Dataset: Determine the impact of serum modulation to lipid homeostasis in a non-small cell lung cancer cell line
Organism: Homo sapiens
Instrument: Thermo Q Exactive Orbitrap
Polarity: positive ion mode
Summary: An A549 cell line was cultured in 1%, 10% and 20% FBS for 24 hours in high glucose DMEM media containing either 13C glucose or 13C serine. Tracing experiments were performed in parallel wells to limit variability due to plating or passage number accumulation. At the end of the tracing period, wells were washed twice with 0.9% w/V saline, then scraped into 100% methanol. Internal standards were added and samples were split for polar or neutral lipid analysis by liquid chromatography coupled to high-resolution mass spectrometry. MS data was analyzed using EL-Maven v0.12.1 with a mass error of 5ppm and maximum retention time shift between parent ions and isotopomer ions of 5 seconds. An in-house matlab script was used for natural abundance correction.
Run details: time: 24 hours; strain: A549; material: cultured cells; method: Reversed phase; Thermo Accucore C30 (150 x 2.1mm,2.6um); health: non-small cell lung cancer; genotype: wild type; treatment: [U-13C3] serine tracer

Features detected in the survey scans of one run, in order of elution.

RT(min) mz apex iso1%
23.75 903.739 3.6e5 71
23.75 538.287 8.6e4 -
23.75 688.587 8.4e4 -
23.76 956.806 2.9e5 58
23.76 1169.320 1.3e5 -
23.76 607.456 8.4e4 -
23.77 895.714 2.9e5 59
23.77 962.816 2.6e5 81
23.77 603.534 1.7e5 45
23.77 760.462 8.7e4 -
23.78 575.501 3.6e5 41
23.78 901.745 1.2e5 -
23.78 484.348 1.0e5 -
23.79 495.458 7.8e4 -
23.79 937.803 4.4e5 -
23.79 852.249 8.5e4 -
23.79 299.079 8.4e4 -
23.79 998.287 8.2e4 94
23.80 877.797 3.6e5 26
23.80 556.297 9.0e4 -
23.80 304.299 8.9e4 -
23.81 1052.862 1.8e5 70
23.81 836.237 1.0e5 -
23.81 746.520 9.1e4 -
23.82 936.800 5.8e5 -
23.82 577.518 4.5e5 38
23.82 453.238 9.0e4 -
23.82 446.119 7.8e4 -
23.83 843.683 6.0e5 57
23.83 902.757 3.1e5 -
23.83 981.786 2.5e5 68
23.83 1314.313 1.2e5 -
23.83 718.385 8.1e4 -
23.84 912.800 2.8e5 61
23.84 929.778 1.1e5 -
23.84 954.827 8.4e4 -
23.84 543.339 8.2e4 -
23.84 594.601 7.7e4 -
23.85 1026.847 1.5e5 -
23.86 910.784 2.7e5 62
23.87 955.771 5.5e5 64
23.87 523.471 4.5e5 38
23.87 817.668 2.6e5 61
23.87 1250.299 1.2e5 -
23.87 921.729 7.9e4 -
23.88 927.805 3.6e5 36
23.88 1202.833 3.2e5 -
23.88 854.758 2.6e5 64
23.88 971.745 1.7e5 63
23.88 425.310 1.1e5 -
23.88 520.394 8.5e4 -
23.89 551.270 5.3e5 -
23.89 551.503 3.7e5 33
23.89 905.756 2.7e5 65
23.89 979.850 8.3e4 -
23.89 984.275 8.1e4 -
23.90 515.289 5.2e5 -
23.90 880.774 3.3e5 73
23.90 945.730 1.3e5 84
23.90 982.821 1.0e5 67
23.90 848.515 1.0e5 -
23.90 542.390 9.1e4 -
23.90 321.314 8.2e4 -
23.90 578.437 7.7e4 -
23.92 929.754 4.1e5 -
23.92 903.762 1.4e5 -
23.92 1004.855 9.8e4 -
23.93 1002.847 2.4e5 -
23.93 956.806 7.7e4 -
23.94 1356.674 8.6e4 -
23.95 906.790 1.0e5 75
23.95 732.598 8.8e4 -
23.96 1003.850 1.7e5 -
23.97 591.225 7.8e4 -
24.00 589.588 8.8e4 -
24.01 1243.841 1.2e5 -
24.02 841.726 8.8e4 -
24.03 921.730 8.7e4 -
24.03 549.416 8.4e4 -
24.04 1239.343 1.4e5 216
24.07 594.551 1.5e5 -
24.07 938.815 2.1e5 -
24.08 892.827 2.8e5 -
24.08 914.761 2.7e5 64
24.08 365.105 1.1e5 -
24.08 579.514 9.6e4 -
24.08 225.060 8.5e4 -
24.09 1029.866 9.0e4 -
24.10 939.820 1.5e5 48
24.10 990.847 8.2e4 -
24.11 754.728 9.9e4 -
24.11 566.572 8.2e4 -
24.11 1054.878 7.9e4 -
24.12 894.762 1.2e5 -
24.12 982.791 9.4e4 -
24.13 882.790 1.4e5 -
24.14 630.331 1.6e5 -
24.14 1028.863 1.2e5 -
24.14 324.238 8.2e4 -
24.15 862.731 5.9e5 52
24.15 568.533 5.4e5 39
24.15 867.741 3.7e5 57
24.15 556.535 2.0e5 44
24.15 856.774 1.1e5 69
24.15 871.834 8.6e4 -
24.15 587.311 8.2e4 -
24.16 840.795 6.1e5 -
24.16 845.751 1.1e5 -
24.16 896.296 9.1e4 -
24.16 883.714 8.5e4 -
24.18 971.745 2.3e5 77
24.18 918.842 1.8e5 -
24.18 940.778 1.7e5 76
24.18 857.699 8.1e4 -
24.19 841.727 3.3e5 54
24.19 1276.352 3.1e5 131
24.19 947.879 9.8e4 81
24.19 219.195 8.4e4 -
24.19 883.794 7.9e4 -
24.21 931.771 3.1e5 63
24.21 946.733 1.3e5 64
24.21 965.834 1.2e5 -
24.22 958.821 1.0e5 -
24.22 983.826 9.5e4 -
24.22 718.385 8.4e4 -
24.22 283.030 7.8e4 -
24.23 929.755 5.7e5 66
24.24 815.710 2.2e5 55
24.24 945.730 1.9e5 -
24.25 964.831 1.7e5 -
24.25 896.852 1.6e5 -
24.25 982.821 1.3e5 -
24.25 780.744 1.3e5 51
24.25 806.759 8.7e4 -
24.26 866.811 4.4e5 -
24.26 888.746 4.3e5 60
24.26 594.550 3.1e5 35
24.27 906.791 1.7e5 65
24.30 716.618 3.0e5 49
24.32 908.805 9.0e4 -
24.33 880.775 1.5e5 53
24.33 754.728 8.6e4 -
24.36 1313.862 3.1e5 165
24.36 1313.360 1.2e5 -
24.38 1009.818 8.2e4 -
24.38 685.435 7.9e4 -
24.43 914.816 3.8e5 66
24.43 983.802 1.9e5 71
24.44 549.415 9.0e4 -
24.44 613.163 7.7e4 -
24.45 957.787 2.5e5 61
24.45 730.530 1.3e5 -
24.45 615.449 8.7e4 -
24.46 932.775 1.8e5 -
24.46 848.630 1.6e5 -
24.46 851.251 1.2e5 -
24.46 523.452 1.1e5 -
24.46 848.515 9.4e4 -
24.46 947.746 9.4e4 -
24.46 596.290 9.4e4 -
24.46 973.762 8.1e4 -
24.46 467.427 8.0e4 -
24.47 923.745 4.7e5 59
24.47 931.851 2.0e5 -
24.47 905.755 1.4e5 67
24.47 499.366 9.6e4 -
24.48 1004.863 5.8e5 -
24.48 1006.868 1.8e5 -
24.48 1378.325 1.3e5 -
24.48 910.256 9.9e4 -
24.48 538.286 8.8e4 -
24.49 791.592 1.2e5 -
24.49 358.367 1.2e5 -
24.49 303.195 9.9e4 -
24.49 482.447 9.6e4 -
24.49 539.522 9.0e4 -
24.49 939.714 9.0e4 -
24.49 925.270 8.2e4 -
24.50 1350.371 2.6e5 131
24.50 934.820 1.8e5 75
24.50 604.348 1.3e5 -
24.50 764.572 1.3e5 -
24.50 966.733 1.0e5 -
24.50 301.216 9.4e4 -
24.51 338.217 1.8e5 -
24.51 424.363 1.1e5 -
24.51 822.753 9.4e4 -
24.51 686.181 8.1e4 -
24.52 1005.866 3.9e5 -
24.52 440.321 3.0e5 -
24.52 940.718 1.3e5 -
24.52 964.829 1.2e5 66
24.52 966.847 1.2e5 71
24.52 917.827 1.2e5 -
24.52 578.437 1.1e5 -
24.52 984.836 9.8e4 98
24.52 760.462 8.8e4 -
24.52 464.129 8.1e4 -
24.53 790.588 2.8e5 -
24.53 913.760 2.4e5 -
24.53 762.411 2.2e5 -
24.53 723.661 1.3e5 -
24.53 913.697 1.2e5 -
24.53 960.893 1.2e5 -
24.53 503.107 1.0e5 -
24.53 1292.309 9.3e4 -
24.53 934.879 9.2e4 -
24.53 587.310 9.0e4 -
24.53 249.185 8.8e4 -
24.54 836.237 1.2e5 -
24.54 600.467 1.1e5 -
24.54 874.721 1.1e5 -
24.54 924.268 1.1e5 -
24.54 512.378 1.0e5 -
24.54 786.600 9.7e4 -
24.54 892.541 8.7e4 -
24.54 932.861 7.9e4 -
24.55 396.295 2.8e5 -
24.55 888.443 1.2e5 -
24.55 778.230 1.2e5 -
24.55 591.225 1.2e5 -
24.55 638.627 1.0e5 -
24.55 575.501 8.8e4 -
24.55 849.634 8.8e4 -
24.55 226.042 8.3e4 -
24.56 716.617 3.8e5 45
24.56 730.582 2.9e5 50
24.56 940.831 2.5e5 64
24.56 914.765 1.6e5 -
24.56 304.299 9.2e4 -
24.56 984.274 9.0e4 -
24.57 703.213 2.2e5 -
24.57 733.549 1.5e5 -
24.57 1030.878 1.2e5 74
24.57 553.509 1.1e5 -
24.57 482.153 1.0e5 -
24.57 797.743 8.1e4 -
24.58 549.487 1.7e5 -
24.58 605.550 1.7e5 -
24.58 530.312 9.7e4 -
24.58 322.185 9.0e4 -
24.58 935.881 8.6e4 -
24.60 856.775 2.4e5 57
24.60 880.824 1.2e5 -
24.60 914.702 8.7e4 -
24.61 330.209 9.2e4 -
24.61 537.524 9.0e4 -
24.62 628.194 5.7e5 -
24.62 955.836 2.7e5 -
24.62 373.098 1.9e5 -
24.62 443.341 1.2e5 -
24.62 788.573 1.1e5 -
24.62 938.816 7.8e4 -
24.63 223.096 2.2e5 -
24.63 523.471 1.4e5 -
24.63 556.297 1.0e5 -
24.63 268.263 9.7e4 -
24.63 910.257 9.0e4 -
24.63 746.519 8.6e4 -
24.63 446.119 8.5e4 -
24.63 906.672 8.5e4 -
24.63 600.431 8.1e4 -
24.63 587.311 7.8e4 -
24.63 579.534 2.0e5 36
24.63 984.806 1.1e5 -
24.64 887.744 3.2e5 65
24.64 556.441 1.2e5 -
24.64 804.488 9.9e4 -
24.64 903.720 9.0e4 -
24.65 1387.881 2.5e5 193
24.65 832.775 9.8e4 59
24.66 958.790 1.1e5 -
24.66 718.385 8.2e4 -
24.67 369.351 2.8e5 31
24.67 465.127 8.1e4 -
24.68 1186.288 8.1e4 -
24.71 693.557 1.3e5 -
24.73 806.760 8.7e4 -
24.78 933.788 1.8e5 68
24.78 843.742 9.1e4 68
24.81 916.833 6.0e5 69
24.83 1004.863 2.2e5 -
24.83 921.788 1.1e5 52
24.85 915.778 1.1e5 71
24.86 910.822 4.5e5 60
24.86 893.828 8.3e4 -
24.87 918.840 1.2e5 -
24.90 895.772 2.6e5 67
24.91 376.395 5.1e5 28
24.91 624.570 1.3e5 53
24.91 858.789 1.1e5 54
24.91 889.762 1.1e5 -
24.92 617.620 7.9e4 -
24.94 884.806 4.9e5 67
24.94 978.848 4.3e5 63
24.94 981.866 3.2e5 -
24.94 742.649 2.9e5 54
24.94 1316.198 1.6e5 98
24.94 650.586 8.8e4 -
24.94 1321.152 7.8e4 68
24.95 735.547 4.8e5 55
24.95 322.185 8.5e4 -
24.96 869.756 2.7e5 73
24.96 834.791 4.5e5 63
24.96 985.817 8.8e4 -
24.97 959.803 1.2e5 71
24.97 839.746 1.1e5 74
24.98 937.841 1.1e5 -
25.00 952.833 5.3e5 60
25.01 843.741 1.4e5 57
25.01 936.837 1.4e5 -
25.04 813.731 1.6e5 -
25.07 814.734 8.0e4 -
25.08 911.825 1.9e5 36
25.09 861.810 8.6e4 -
25.12 980.863 5.2e5 -
25.12 782.759 4.4e5 56
25.12 537.525 1.2e5 -
25.12 336.326 8.5e4 -
25.13 982.870 1.7e5 -
25.14 327.159 7.9e4 -
25.15 943.851 1.1e5 -
25.18 951.777 1.2e5 -
25.19 1006.879 4.9e5 73
25.19 935.803 3.4e5 62
25.19 321.315 9.2e4 -
25.19 353.266 8.3e4 -
25.19 631.564 8.0e4 -
25.21 942.848 1.8e5 -
25.21 390.110 8.7e4 -
25.22 664.602 4.1e5 48
25.25 934.872 8.1e4 -
25.25 1292.312 7.9e4 -
25.27 603.534 1.4e5 -
25.27 984.275 8.1e4 -
25.28 956.863 4.2e5 69
25.28 928.832 3.1e5 66
25.28 1032.894 1.4e5 68
25.28 638.587 7.8e4 -
25.29 925.761 5.0e5 65
25.30 933.863 2.3e5 -
25.31 615.449 9.2e4 -
25.31 516.292 8.4e4 -
25.31 630.331 1.5e5 -
25.31 711.547 1.0e5 -
25.31 728.634 8.9e4 -
25.31 520.395 8.6e4 -
25.32 605.550 5.5e5 39
25.32 1132.315 8.5e4 -
25.33 695.572 4.9e5 51
25.33 612.163 1.7e5 -
25.33 958.873 1.3e5 -
25.33 849.810 9.1e4 -
25.33 453.238 8.7e4 -
25.33 998.287 8.2e4 93
25.34 577.518 3.6e5 36
25.34 763.414 1.2e5 -
25.34 557.409 1.0e5 -
25.34 849.634 9.5e4 -
25.34 760.463 8.9e4 -
25.34 848.807 8.4e4 -
25.34 666.658 8.4e4 -
25.36 913.839 9.9e4 -
25.37 936.837 3.4e5 74
25.37 460.275 7.9e4 -
25.38 418.231 8.5e4 -
25.40 860.805 1.9e5 -
25.40 884.806 1.1e5 69
25.40 852.249 8.7e4 -
25.41 579.534 5.9e5 41
25.41 551.503 3.1e5 36
25.41 901.752 7.7e4 -
25.43 873.730 4.3e5 63
25.43 721.590 1.8e5 47
25.43 543.339 8.5e4 -
25.44 887.827 1.1e5 -
25.44 861.809 9.7e4 -
25.45 915.778 1.7e5 74
25.45 822.791 1.3e5 -
25.46 836.237 9.4e4 -
25.47 886.820 1.8e5 -
25.48 835.795 1.2e5 -
25.53 834.791 1.8e5 -
25.53 393.297 8.5e4 -
25.56 945.867 1.1e5 -
25.60 747.605 2.3e5 54
25.61 1032.894 3.3e5 72
25.61 867.820 2.2e5 28
25.61 944.864 1.7e5 -
25.61 722.594 9.2e4 -
25.61 808.775 8.9e4 -
25.62 692.633 2.4e5 58
25.63 697.589 8.3e4 -
25.63 1035.912 7.9e4 -
25.64 1006.879 2.4e5 -
25.64 549.416 8.5e4 -
25.65 923.804 8.5e4 79
25.67 1007.881 1.7e5 -
25.67 888.838 8.2e4 56
25.69 918.849 5.4e5 65
